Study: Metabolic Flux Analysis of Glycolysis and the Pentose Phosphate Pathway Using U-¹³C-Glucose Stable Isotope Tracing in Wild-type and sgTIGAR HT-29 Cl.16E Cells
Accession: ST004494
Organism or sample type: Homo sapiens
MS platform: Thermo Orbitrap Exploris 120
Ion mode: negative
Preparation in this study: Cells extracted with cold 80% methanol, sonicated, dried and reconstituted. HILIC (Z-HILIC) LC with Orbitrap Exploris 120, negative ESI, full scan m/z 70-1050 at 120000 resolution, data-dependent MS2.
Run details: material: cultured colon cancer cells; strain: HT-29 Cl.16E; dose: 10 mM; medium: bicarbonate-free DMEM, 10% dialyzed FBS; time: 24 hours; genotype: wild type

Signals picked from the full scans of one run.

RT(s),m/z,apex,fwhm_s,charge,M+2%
300,286.0602,3.1e5,2,1,-
300,374.0834,2.8e5,3,-,-
300,92.0345,3.7e5,1,-,-
300,314.0623,2.2e5,2,-,-
301,168.9894,6.2e5,4,-,-
302,91.0505,5.8e5,3,-,-
302,92.0345,3.6e5,2,-,-
302,116.9286,9.0e5,2,-,-
302,78.9590,3.1e5,3,-,-
303,116.9725,3.5e5,16,-,-
303,91.0505,5.8e5,3,-,-
303,78.9590,3.1e5,2,-,-
303,168.9894,5.7e5,3,-,-
304,92.0345,3.6e5,2,-,-
304,265.0331,3.4e5,4,-,-
304,116.9286,8.2e5,3,-,-
304,92.0345,3.8e5,2,-,-
304,103.0037,3.1e5,4,-,-
305,201.0255,1.6e6,14,-,-
305,543.9654,3.3e5,25,-,-
305,168.9893,6.3e5,1,-,-
305,203.0231,2.5e5,25,-,-
305,217.0586,1.5e6,1,-,-
305,154.0622,1.2e6,7,-,-
306,85.0043,3.8e5,5,-,-
306,442.0171,3.5e5,26,-,-
306,542.0609,3.4e5,4,1,-
306,140.0118,1.5e6,1,-,-
306,152.9958,6.3e5,1,-,-
306,463.9865,3.1e5,25,-,-
306,195.0510,4.0e5,4,-,-
306,118.0695,2.6e5,3,-,-
306,400.0367,2.6e5,4,-,-
306,202.0263,2.3e5,36,-,-
306,91.0505,6.6e5,7,-,-
306,378.0547,4.9e5,4,1,-
306,114.0561,3.5e5,36,-,-
306,190.0736,3.2e5,2,-,-
307,296.0517,1.9e6,3,1,2
307,152.9958,1.3e6,1,1,-
307,78.9590,1.0e6,3,-,-
307,688.1242,9.7e5,2,1,9
307,533.0895,6.7e5,2,1,7
307,302.0363,5.8e5,3,1,7
307,615.0925,5.4e5,3,1,9
307,925.1616,4.0e5,2,1,16
307,130.0874,4.0e5,2,-,-
307,460.0578,3.8e5,4,-,-
307,770.1275,3.5e5,2,1,14
307,170.0573,3.0e5,5,-,-
307,691.1344,2.7e5,2,1,24
307,272.0072,2.7e5,3,-,-
307,467.0604,2.4e5,2,-,-
307,903.1809,2.3e5,1,-,-
307,140.0118,2.0e6,2,-,-
307,454.0965,9.0e5,2,1,11
307,202.0788,7.9e5,3,1,-
307,771.2844,4.7e5,2,1,10
307,203.0867,4.7e5,2,-,-
307,313.9739,4.5e5,2,-,-
307,92.0345,3.8e5,2,-,-
307,666.1426,3.2e5,1,1,-
307,697.0957,2.8e5,3,1,-
307,429.1045,2.6e5,2,-,-
307,473.0682,2.3e5,2,-,-
307,779.3112,1.4e6,2,1,11
307,521.9835,1.2e6,23,1,4
307,759.2441,8.8e5,2,1,10
307,777.3045,4.0e5,2,1,-
307,179.0561,2.9e5,6,-,-
307,556.1647,2.1e5,2,1,-
307,568.2051,1.6e6,3,1,8
307,271.4728,3.9e5,22,2,-
307,324.0936,3.4e5,2,1,-
307,619.2242,2.4e5,2,-,-
307,435.1732,2.3e5,2,-,-
307,236.0306,2.2e5,3,-,-
308,168.9894,7.9e5,5,-,-
308,627.2510,6.7e5,2,-,-
308,607.1840,4.6e5,3,1,-
308,154.0622,1.0e6,6,-,-
308,389.1259,2.3e5,8,-,-
308,416.1449,1.0e6,3,-,-
309,116.9286,8.4e5,2,-,-
310,305.0231,6.3e5,11,-,-
310,387.0262,4.9e5,10,1,-
310,143.9915,6.6e5,3,-,-
310,574.9936,2.4e5,6,-,-
311,116.9286,9.1e5,5,-,-
311,168.9894,6.1e5,3,-,-
311,223.0200,4.1e5,11,-,-
311,469.0292,2.8e5,10,1,-
311,656.9968,2.1e5,5,1,-
311,551.0324,2.2e5,10,1,-
311,345.0155,2.1e5,10,-,-
312,143.9915,6.3e5,7,1,-
312,116.9725,3.4e5,11,-,-
312,92.0345,3.2e5,2,-,-
312,201.0255,1.6e6,9,-,-
312,410.9874,2.7e5,10,-,-
313,92.0345,3.2e5,1,-,-
313,74.0248,3.2e5,6,-,-
314,352.0759,6.8e5,3,-,-
314,353.0793,4.4e5,3,-,-
314,346.0558,3.7e5,3,1,-
314,354.0826,2.1e5,3,-,-
314,351.0726,7.0e5,3,-,-
314,88.0404,2.2e5,4,-,-
315,78.9590,1.3e6,1,-,-
315,194.9059,1.2e6,7,-,-
315,110.9853,3.6e5,3,-,-
315,92.0345,3.2e5,3,-,-
315,311.0934,2.7e5,3,1,-
315,310.0901,2.5e5,3,-,-
315,306.0766,7.0e5,4,1,5
315,308.0834,2.7e5,4,-,-
315,276.1024,2.1e5,4,-,-
316,116.9286,8.8e5,6,-,-
316,167.0657,6.7e5,3,-,-
316,161.0456,5.7e5,3,1,20
316,146.9660,2.0e6,4,-,-
316,674.1513,6.5e5,3,-,-
316,675.1546,4.8e5,3,1,33
316,165.0590,2.7e5,3,-,-
316,669.1346,4.6e5,3,1,-
318,118.0510,2.5e5,6,-,-
319,154.0622,8.3e5,6,-,-
319,321.1304,2.3e5,4,-,-
319,572.0694,6.2e5,2,-,-
319,654.0727,3.7e5,2,1,39
319,191.0196,2.6e5,1,-,-
319,649.0559,2.6e5,2,1,-
319,201.0711,1.6e6,3,-,-
319,133.0142,6.3e5,1,1,-
319,567.0526,5.0e5,2,1,-
319,573.0728,5.0e5,2,1,25
319,689.1007,4.9e5,2,1,-
319,754.1389,4.6e5,2,-,-
319,755.1423,3.9e5,2,1,27
319,193.0263,3.7e5,1,-,-
319,158.9391,2.6e5,4,-,-
319,133.0521,2.5e5,1,-,-
320,540.0539,1.7e6,3,1,6
320,549.0841,1.0e6,2,-,-
320,694.1174,7.7e5,2,1,42
320,168.9893,7.0e5,3,-,-
320,671.1321,6.1e5,2,-,-
320,548.0808,4.4e5,2,-,-
320,544.0673,3.7e5,2,-,-
320,749.1219,3.0e5,3,1,-
320,670.1287,2.8e5,2,-,-
320,88.0404,2.4e5,5,-,-
320,662.1019,7.8e5,3,1,10
320,134.8947,6.0e5,13,-,-
320,100.9335,4.5e5,1,-,-
320,102.0560,4.4e5,1,-,-
320,187.9837,3.6e5,2,-,-
320,322.0901,3.0e5,4,-,-
320,74.6821,2.7e5,2,-,-
320,231.0235,2.2e5,2,-,-
320,111.0088,9.0e5,1,-,-
320,236.0402,7.2e5,2,-,-
320,103.0594,5.0e5,1,-,-
320,318.0766,5.0e5,4,-,-
320,235.0369,3.7e5,2,-,-
320,323.0935,3.1e5,4,-,-
320,320.0834,2.6e5,4,-,-
320,186.9803,2.2e5,1,-,-
320,255.0477,2.1e5,5,-,-
320,195.0331,1.1e6,1,-,-
320,173.0445,1.1e6,1,-,-
320,104.0627,7.8e5,1,-,-
320,115.0037,4.4e5,2,-,-
320,185.9772,2.8e5,1,-,-
320,173.0090,2.6e5,1,-,-
320,421.1576,2.4e5,2,-,-
320,233.0302,2.3e5,2,-,-
321,201.0711,2.0e6,3,-,-
321,308.0988,6.9e5,2,1,14
321,306.0766,6.2e5,3,1,-
321,115.0222,5.2e5,4,-,-
321,134.0473,5.1e5,8,-,-
321,296.1083,4.5e5,2,-,-
321,868.1690,4.5e5,2,1,50
321,841.1708,4.4e5,2,1,63
321,845.1840,4.0e5,2,-,-
321,74.0248,3.9e5,18,-,-
321,195.0510,3.9e5,5,-,-
321,824.2056,3.4e5,1,1,35
321,863.1519,3.0e5,2,-,-
321,867.1657,2.4e5,2,-,-
321,231.0986,7.5e5,2,-,-
321,846.1873,6.4e5,2,1,42
321,197.0399,6.2e5,3,-,-
321,249.9846,4.4e5,3,-,-
321,234.1087,3.4e5,2,-,-
321,540.1202,2.7e5,2,-,-
321,129.0194,2.2e5,4,-,-
321,202.0788,1.4e6,2,1,-
321,347.0965,8.1e5,2,-,-
321,169.9736,6.5e5,3,-,-
321,183.9708,5.9e5,3,-,-
321,317.0878,5.4e5,2,-,-
321,114.0188,4.8e5,3,-,-
321,315.0810,3.4e5,2,-,-
321,194.9969,3.3e5,2,-,-
321,87.0087,2.9e5,4,-,-
321,99.9258,2.9e5,4,-,-
321,175.0158,2.7e5,2,-,-
321,844.1806,2.6e5,2,-,-
321,235.1121,2.3e5,2,-,-
321,247.9778,2.2e5,3,-,-
321,203.0198,2.1e5,3,-,-
322,320.0978,2.0e6,2,-,-
322,200.9863,1.8e6,2,1,-
322,173.0446,1.8e6,2,-,-
322,173.0091,1.1e6,1,-,-
322,321.1012,1.0e6,2,-,-
322,344.0863,8.5e5,2,-,-
322,186.9808,5.8e5,3,-,-
322,318.0910,4.7e5,2,-,-
322,341.0762,4.5e5,2,-,-
322,538.1135,3.7e5,2,1,-
322,179.0561,2.6e5,21,-,-
322,541.1234,2.6e5,2,-,-
322,542.1267,2.5e5,2,-,-
322,232.9774,2.4e5,2,-,-
322,88.9880,2.3e5,1,-,-
322,245.9712,2.2e5,2,-,-
322,254.0443,2.1e5,4,-,-
322,203.0665,2.1e5,4,-,-
322,265.1479,2.1e5,2,-,-
322,187.9841,2.0e6,3,-,-
322,195.0331,1.5e6,2,-,-
322,319.0944,1.5e6,2,-,-
322,346.0930,1.1e6,2,-,-
322,172.0412,9.8e5,2,-,-
322,342.0796,8.4e5,2,-,-
322,345.0897,8.2e5,2,-,-
322,113.0155,8.1e5,3,-,-
322,368.0750,7.2e5,2,-,-
322,170.0345,5.2e5,3,-,-
322,364.0616,5.0e5,2,-,-
322,367.0715,4.9e5,2,-,-
322,343.0830,4.8e5,2,-,-
322,366.0683,4.6e5,2,-,-
322,152.0635,4.2e5,2,-,-
322,365.0649,3.7e5,2,-,-
322,171.0379,3.6e5,3,-,-
322,447.0898,3.5e5,2,-,-
322,152.0597,3.1e5,2,-,-
322,476.1392,2.8e5,3,-,-
322,188.9843,2.8e5,2,-,-
322,120.0316,2.8e5,30,-,-
322,209.0681,2.7e5,2,-,-
322,379.1358,2.5e5,2,-,-
322,189.0041,2.5e5,2,-,-
322,536.1071,2.3e5,1,-,-
322,446.0867,2.3e5,2,-,-
322,362.0551,2.3e5,1,-,-
322,537.1102,2.1e5,2,-,-
322,226.0939,2.1e6,2,-,-
322,202.0788,1.7e6,1,1,-
322,196.0365,1.2e6,3,-,-
322,203.0866,8.8e5,3,-,-
322,250.9880,7.2e5,3,-,-
322,369.0783,6.3e5,2,-,-
322,74.0239,6.0e5,3,-,-
322,199.0555,5.7e5,9,-,-
322,221.0771,5.4e5,3,-,-
322,168.0278,5.1e5,3,1,-
322,210.0715,4.1e5,2,-,-
322,211.0749,4.0e5,2,-,-
322,372.9633,3.7e5,2,-,-
322,469.0720,3.2e5,2,-,-
322,363.0582,3.1e5,2,-,-
322,239.0773,2.6e5,2,-,-
322,116.0255,2.6e5,4,-,-
322,218.0670,2.5e5,3,-,-
322,340.0729,2.3e5,3,-,-
322,124.0074,2.2e5,2,-,-
322,225.0905,1.4e6,2,-,-
322,112.0121,7.5e5,4,-,-
322,223.0838,6.3e5,2,-,-
322,92.0345,6.0e5,7,-,-
322,224.0872,5.9e5,2,-,-
322,247.1040,3.5e5,1,-,-
322,78.9590,3.5e5,3,-,-
322,204.0514,3.2e5,2,-,-
322,207.0614,2.9e5,2,-,-
323,309.0922,1.3e6,2,-,-
323,119.0171,1.3e6,1,-,-
323,308.0889,9.2e5,2,-,-
323,310.0955,8.0e5,2,-,-
323,306.0822,7.9e5,2,-,-
323,307.0855,7.1e5,2,-,-
323,407.5690,6.4e5,3,2,-
323,305.0788,6.2e5,2,-,-
323,404.5590,3.5e5,3,-,-
323,71.0139,3.2e5,4,-,-
323,304.0755,2.8e5,2,-,-
323,85.0295,2.7e5,3,-,-
323,303.0721,2.5e5,2,-,-
323,118.0138,1.2e6,2,-,-
323,115.0037,1.1e6,3,1,-
323,117.0104,5.1e5,2,-,-
323,118.0331,4.9e5,2,-,-
323,115.9207,4.9e5,3,-,-
323,331.0741,3.9e5,2,-,-
323,154.9986,3.8e5,2,-,-
323,89.0244,3.6e5,25,-,-
323,353.0560,3.5e5,2,-,-
323,73.0206,2.9e5,3,-,-
323,352.0527,2.8e5,2,-,-
323,328.0640,2.8e5,2,-,-
323,354.0593,2.6e5,2,-,-
323,330.0708,2.5e5,2,-,-
323,408.5726,2.4e5,3,2,-
323,815.1415,2.3e5,2,1,-
323,349.0426,2.1e5,2,-,-
323,89.0437,8.0e5,2,-,-
323,292.0665,6.8e5,2,-,-
323,407.0673,6.3e5,4,-,-
323,117.0298,3.5e5,2,-,-
323,332.0776,2.9e5,2,-,-
323,149.0560,2.0e6,2,-,-
323,294.0732,1.7e6,2,-,-
323,293.0699,1.5e6,2,-,-
323,291.0632,1.1e6,2,-,-
323,295.0766,9.2e5,2,-,-
323,290.0598,8.9e5,2,-,-
323,145.9826,3.2e5,2,-,-
323,289.0565,2.9e5,2,-,-
323,287.0497,2.4e5,2,1,-
323,315.0518,2.3e5,2,-,-
324,191.0198,1.9e6,1,-,-
324,338.0371,3.3e5,2,-,-
324,337.0338,2.6e5,2,-,-
324,316.0552,2.5e5,2,-,-
324,335.0270,2.2e5,2,-,-
324,134.8947,8.0e5,15,-,-
324,219.0145,2.2e5,3,-,-
324,221.0212,6.0e5,2,-,-
324,220.0179,6.0e5,2,-,-
324,217.0078,3.1e5,2,-,-
325,240.0287,3.3e5,3,-,-
325,239.0253,3.1e5,3,-,-
325,272.0541,2.1e5,3,-,-
325,307.1147,1.1e6,3,1,-
325,265.0331,1.0e6,4,-,-
325,644.2447,6.3e5,2,1,14
325,653.2749,3.6e5,3,-,-
325,280.1038,2.9e5,3,1,-
326,655.2816,1.5e6,3,1,5
326,154.0622,6.5e5,6,1,-
326,331.0555,5.7e5,3,-,-
326,330.0522,4.6e5,2,-,-
326,647.2547,4.5e5,3,-,-
326,357.1038,4.3e5,3,1,-
326,654.2783,3.3e5,3,-,-
326,328.0454,3.1e5,2,-,-
326,310.0770,4.4e5,2,1,-
326,239.0398,2.7e5,7,-,-
326,116.9286,8.1e5,3,-,-
327,92.0345,3.3e5,4,-,-
328,201.0255,1.5e6,1,-,-
328,116.9286,8.6e5,1,-,-
328,243.0623,3.0e5,2,1,17
328,257.0779,2.4e5,2,-,-
328,284.0332,2.9e5,5,-,-
329,116.9286,7.8e5,1,-,-
329,146.9660,2.0e6,5,-,-
329,334.1257,4.2e5,3,1,-
330,88.0404,2.3e5,2,-,-
330,305.0231,4.0e5,8,-,-
330,387.0262,3.1e5,8,-,-
330,116.9725,2.8e5,5,-,-
330,143.9915,6.0e5,5,-,-
331,143.9915,5.8e5,2,-,-
331,217.0031,4.9e5,18,-,-
332,116.9286,8.6e5,3,-,-
332,145.0507,3.2e5,2,-,-
332,176.0475,4.6e5,1,-,-
332,223.0200,2.7e5,8,1,-
332,174.0408,8.2e5,2,1,-
332,179.0577,4.4e5,2,-,-
332,180.0609,4.1e5,2,-,-
332,178.0542,3.3e5,2,-,-
333,201.0255,1.6e6,5,-,-
333,194.9059,1.4e6,12,-,-
333,116.9286,8.7e5,3,-,-
333,176.0475,4.3e5,1,-,-
333,88.0404,2.8e5,7,-,-
333,73.0295,2.0e6,1,-,-
333,75.0362,8.7e5,1,-,-
333,195.9058,2.3e5,11,-,-
333,119.0261,1.6e6,1,-,-
333,78.9590,4.8e5,2,-,-
334,120.0294,1.9e6,2,-,-
334,75.0362,1.0e6,2,-,-
